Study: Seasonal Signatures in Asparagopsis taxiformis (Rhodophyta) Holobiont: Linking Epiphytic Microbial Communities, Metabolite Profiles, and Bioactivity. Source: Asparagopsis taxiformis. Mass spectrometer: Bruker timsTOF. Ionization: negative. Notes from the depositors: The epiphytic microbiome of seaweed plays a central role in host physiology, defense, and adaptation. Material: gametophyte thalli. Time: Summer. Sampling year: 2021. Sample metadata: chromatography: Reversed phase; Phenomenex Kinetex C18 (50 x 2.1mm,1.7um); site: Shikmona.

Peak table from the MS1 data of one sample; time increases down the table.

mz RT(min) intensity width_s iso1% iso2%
818.3068 9.93 1.3e4 43 37 -
589.4500 9.96 2.8e4 9 37 -
832.3223 9.96 1.9e4 45 38 8
693.4698 10.00 1.5e4 9 39 -
630.4759 10.00 6.4e3 15 - -
479.3729 10.00 5.7e3 21 30 -
309.2798 10.03 2.4e4 11 24 -
793.5121 10.06 5.3e5 8 46 15
445.3679 10.06 1.1e4 11 28 -
351.2024 10.06 6.0e3 138 29 -
489.3932 10.06 4.7e3 9 - -
819.5277 10.09 1.4e5 8 46 16
769.4977 10.09 1.4e4 8 52 -
656.4917 10.09 1.0e4 8 38 -
561.4534 10.12 3.0e4 9 40 -
719.4850 10.12 2.3e4 9 44 -
451.2923 10.12 1.7e4 118 31 -
313.0782 10.12 5.8e3 9 - -
367.3575 10.12 5.5e3 25 30 -
589.4497 10.15 3.4e4 9 39 13
507.4045 10.15 1.1e4 8 - -
720.2936 10.15 8.9e3 9 32 -
827.4931 10.18 5.9e4 8 52 15
813.4775 10.18 3.2e4 8 46 -
603.4654 10.18 2.8e4 9 35 13
803.4480 10.18 2.0e4 8 49 43
644.4913 10.18 1.5e4 8 - -
328.2854 10.18 5.8e3 9 - -
112.9855 10.22 2.3e4 123 - -
405.2856 10.22 1.1e4 77 - -
441.2622 10.22 8.7e3 47 34 -
745.5007 10.22 8.5e3 11 38 -
589.4853 10.22 7.4e3 6 - -
686.5021 10.22 6.6e3 9 - -
587.4697 10.22 5.5e3 8 - -
335.2949 10.25 7.2e3 8 - -
911.5637 10.25 4.8e3 9 - -
807.5283 10.25 4.4e3 13 54 -
182.9886 10.25 4.4e3 200 - -
311.2953 10.28 3.1e4 8 - -
707.4856 10.28 5.9e3 9 41 -
575.4704 10.31 2.8e4 11 35 10
421.8314 10.31 1.6e4 8 54 -
646.5083 10.31 1.3e4 8 43 -
496.2816 10.31 5.5e3 17 - -
405.0360 10.31 5.3e3 15 - -
391.0204 10.31 4.9e3 17 - -
686.3073 10.34 2.1e5 15 31 -
700.3231 10.34 1.2e5 15 32 6
332.2958 10.34 5.8e3 15 22 -
476.2752 10.34 5.6e3 17 - -
389.3087 10.37 2.6e5 77 - -
515.4133 10.37 2.3e5 8 33 9
375.2931 10.37 1.2e5 77 26 7
670.5076 10.37 3.1e4 8 49 13
632.4612 10.37 5.1e3 13 51 -
430.8369 10.37 5.1e3 9 67 -
459.3265 10.37 4.7e3 15 - -
519.3898 10.41 4.6e5 112 39 13
663.4866 10.41 7.1e3 110 - -
599.3672 10.41 5.4e3 8 - -
621.4364 10.41 5.3e3 8 - -
607.4204 10.41 4.6e3 8 - -
829.5084 10.44 9.2e4 11 50 15
815.4931 10.44 5.0e4 11 54 16
805.4638 10.44 3.8e4 11 50 44
579.3565 10.44 3.6e4 110 45 19
297.2797 10.44 3.4e4 9 17 -
547.4210 10.44 1.3e4 107 43 -
769.4870 10.44 1.2e4 13 43 18
831.6733 10.44 8.9e3 84 66 -
821.5424 10.47 3.8e4 9 49 18
391.3100 10.47 1.6e4 79 21 -
779.4933 10.47 1.1e4 8 - -
631.4603 10.47 7.3e3 15 - -
647.4559 10.47 6.2e3 8 41 -
449.2936 10.50 7.4e4 114 37 -
390.3115 10.50 7.2e4 79 - -
657.4753 10.50 2.1e4 8 43 -
443.8443 10.50 1.4e4 11 57 -
847.5575 10.50 9.4e3 8 46 -
216.8326 10.50 8.1e3 68 - -
699.4216 10.50 6.4e3 8 - -
620.4826 10.50 5.9e3 106 - -
617.4811 10.53 8.6e4 90 - -
668.3164 10.53 1.6e4 11 36 -
682.3318 10.53 1.0e4 11 33 -
683.4905 10.53 7.6e3 9 - -
428.8391 10.53 7.0e3 8 63 -
684.5221 10.53 5.2e3 8 - -
329.2878 10.56 1.2e5 41 25 -
365.2643 10.56 7.2e3 41 - -
529.4287 10.59 2.0e4 8 32 -
645.4761 10.63 4.2e4 8 42 13
736.2873 10.63 7.6e3 13 30 -
344.2803 10.63 6.1e3 13 - -
734.3076 10.63 6.1e3 26 - -
661.4708 10.63 5.8e3 9 - -
564.4623 10.63 4.4e3 9 - -
326.2699 10.66 2.6e4 11 25 -
671.4920 10.66 2.4e4 11 44 15
422.8396 10.66 2.3e4 9 59 -
855.5253 10.66 1.2e4 9 63 -
690.2821 10.66 1.0e4 121 - -
876.5384 10.66 7.7e3 6 - -
841.5096 10.66 7.2e3 7 - -
282.2801 10.66 6.4e3 15 - -
726.2587 10.66 5.9e3 15 - -
846.6842 10.66 5.3e3 9 52 -
632.4568 10.69 9.9e3 9 - -
828.5823 10.69 6.6e3 7 - -
768.5615 10.69 6.5e3 7 - -
814.5669 10.69 6.2e3 9 62 -
804.5385 10.69 6.1e3 7 - -
419.1507 10.72 6.7e3 76 32 -
732.2932 10.72 6.0e3 9 - -
695.4265 10.72 4.6e3 11 - -
716.5965 10.75 3.1e4 41 49 62
653.4577 10.75 3.1e4 40 - -
680.6187 10.75 2.6e4 32 51 13
588.3406 10.75 2.3e4 44 - -
655.4563 10.75 1.7e4 37 46 -
513.3594 10.75 1.6e4 42 - -
726.6241 10.75 1.6e4 34 53 15
162.9822 10.75 1.5e4 7 - -
740.6393 10.75 1.4e4 32 47 14
569.3281 10.75 1.3e4 31 41 52
552.3637 10.75 1.2e4 48 51 -
822.6473 10.75 7.8e3 38 - -
515.2809 10.75 5.5e3 52 - -
612.3302 10.75 5.1e3 51 58 -
805.5079 10.75 5.0e3 28 61 -
253.0929 10.75 4.4e3 62 - -
593.3728 10.78 4.0e4 57 - -
659.4915 10.78 3.5e4 13 43 -
769.5458 10.78 3.1e4 13 46 13
614.4545 10.78 3.1e4 8 46 46
435.8473 10.78 2.7e4 7 58 -
578.4781 10.78 2.3e4 8 - -
713.4361 10.78 1.7e4 7 46 -
705.5842 10.78 1.5e4 37 40 -
624.4836 10.78 1.2e4 6 - -
638.4990 10.78 9.2e3 8 - -
872.6992 10.78 8.7e3 7 65 -
729.6241 10.78 8.2e3 52 - -
595.3750 10.78 8.2e3 59 32 79
851.5526 10.78 5.6e3 28 - -
719.1124 10.78 5.4e3 15 61 -
719.0797 10.78 5.4e3 11 58 -
718.6603 10.78 4.8e3 13 108 -
719.1809 10.78 4.6e3 11 110 -
718.3137 10.81 3.1e6 15 30 6
704.2981 10.81 1.5e6 15 31 5
694.2692 10.81 8.1e5 13 29 33
312.2905 10.81 6.6e5 15 20 2
641.5719 10.81 1.5e5 48 51 21
423.0268 10.81 1.2e5 15 11 -
336.3267 10.81 4.9e4 6 - -
598.2743 10.81 3.8e4 15 30 -
785.6678 10.81 3.0e4 74 63 32
721.4998 10.81 2.9e4 11 42 37
409.0111 10.81 2.7e4 19 10 -
658.2908 10.81 2.2e4 17 30 -
578.2679 10.81 1.6e4 15 29 -
396.3475 10.81 1.4e4 6 - -
529.4618 10.81 1.2e4 35 43 -
638.2866 10.81 1.2e4 15 31 -
719.5966 10.81 1.0e4 19 31 -
719.5496 10.81 9.0e3 17 43 31
718.6930 10.81 5.9e3 9 86 -
718.8728 10.81 5.4e3 13 - -
718.7583 10.81 5.4e3 9 83 -
661.5777 10.81 5.4e3 19 55 -
718.9006 10.81 5.3e3 17 69 -
718.7902 10.81 5.2e3 17 - -
719.7424 10.81 5.1e3 13 - -
719.6566 10.81 5.0e3 15 78 -
718.9683 10.81 4.7e3 15 - -
719.8108 10.81 4.6e3 11 - -
701.5927 10.84 5.6e5 55 53 20
533.4054 10.84 2.7e5 68 42 14
635.4516 10.84 1.1e5 8 42 10
747.5165 10.84 8.0e4 8 43 12
533.3513 10.84 7.4e4 49 42 18
621.4358 10.84 6.8e4 8 40 13
611.4068 10.84 4.0e4 8 38 40
831.5234 10.84 3.7e4 18 57 20
817.5083 10.84 2.6e4 18 52 -
807.4787 10.84 1.8e4 18 51 40
543.4444 10.84 1.4e4 9 - -
677.4480 10.84 1.3e4 44 63 39
853.5406 10.84 8.4e3 8 - -
549.3825 10.84 7.5e3 105 - -
575.4315 10.84 6.0e3 11 - -
645.5115 10.84 5.2e3 64 - -
221.0669 10.84 5.1e3 79 - -
718.7279 10.84 5.1e3 15 - -
719.7059 10.84 4.4e3 15 - -
172.9578 10.84 4.4e3 40 - -
677.5485 10.87 6.1e5 37 50 47
